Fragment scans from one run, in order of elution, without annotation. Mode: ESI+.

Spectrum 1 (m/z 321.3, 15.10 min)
strong (>30%): 321.3
medium (5-30%): 109.2 95.2 83.2
weak (<5%): 69.2

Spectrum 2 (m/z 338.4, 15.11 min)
strong (>30%): 338.4
medium (5-30%): 321.3 303.3 114.2 100.2 97.2 95.2 83.2 81.2 69.2

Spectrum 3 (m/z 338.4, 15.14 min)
strong (>30%): 338.4
medium (5-30%): 321.3 303.3 114.2 100.2 97.2 95.2 83.2 81.2 69.2

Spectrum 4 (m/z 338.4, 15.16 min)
strong (>30%): 338.4
medium (5-30%): 321.3 303.3 114.2 100.2 97.2 95.2 83.2 81.2 69.2

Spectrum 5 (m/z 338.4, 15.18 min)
strong (>30%): 338.4
medium (5-30%): 321.3 303.3 121.2 100.2 97.2 95.2 83.2 81.2 69.2

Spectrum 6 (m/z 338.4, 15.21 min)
strong (>30%): 338.4
medium (5-30%): 321.3 303.3 114.2 100.2 97.2 95.2 83.2 81.2 69.2

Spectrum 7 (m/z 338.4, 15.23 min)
strong (>30%): 338.4
medium (5-30%): 321.3 303.3 114.2 100.2 97.2 95.2 83.2 81.2 69.2

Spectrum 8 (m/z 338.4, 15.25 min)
strong (>30%): 338.4
medium (5-30%): 321.3 303.3 114.2 111.2 97.2 95.2 83.2 81.2
weak (<5%): 69.2

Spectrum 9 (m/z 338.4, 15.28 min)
strong (>30%): 338.4
medium (5-30%): 321.3 123.2 111.2 109.2 97.2 95.2 83.2 69.2
weak (<5%): 149.2

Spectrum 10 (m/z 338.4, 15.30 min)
strong (>30%): 338.4
medium (5-30%): 321.3 121.2 109.2 97.2 95.2 83.2 69.2
weak (<5%): 135.2

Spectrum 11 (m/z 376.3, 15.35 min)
strong (>30%): 376.3
medium (5-30%): 292.2 209.2
weak (<5%): 125.1

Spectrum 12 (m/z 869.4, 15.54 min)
strong (>30%): 869.4 119.2
medium (5-30%): 395.2 341.1 277.2 263.1 223.1
weak (<5%): 555.2 317.2

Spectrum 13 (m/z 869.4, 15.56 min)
strong (>30%): 869.4 119.2
medium (5-30%): 395.3 341.1 277.2 263.1 223.1 91.1
weak (<5%): 555.2 359.2

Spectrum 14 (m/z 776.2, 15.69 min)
strong (>30%): 445.1 371.1 355.1 341.0 299.1 285.0 281.1 267.0 223.1 73.1

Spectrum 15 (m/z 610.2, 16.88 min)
strong (>30%): 610.2 355.1 285.0 281.1 267.0 221.1 149.1 147.1 73.1
medium (5-30%): 299.1

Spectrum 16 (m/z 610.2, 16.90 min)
strong (>30%): 610.2 355.1 299.1 285.0 281.1 267.0 221.1 149.1 147.1 73.1

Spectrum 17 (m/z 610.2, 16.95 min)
strong (>30%): 610.2 355.1 285.0 281.1 267.0 221.1 149.1 147.1 73.1
medium (5-30%): 299.1

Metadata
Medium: R5A
Strain: SCSIO 001680 (strain 63)
Time: 6 days
Method: positive mode LC-MS/MS
Run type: medium control
Material: culture supernatant and cell pellet extract
Dataset: Streptomyces sp. SCSIO 001680 associated with nudibranch
Keywords: streptomyces metablom
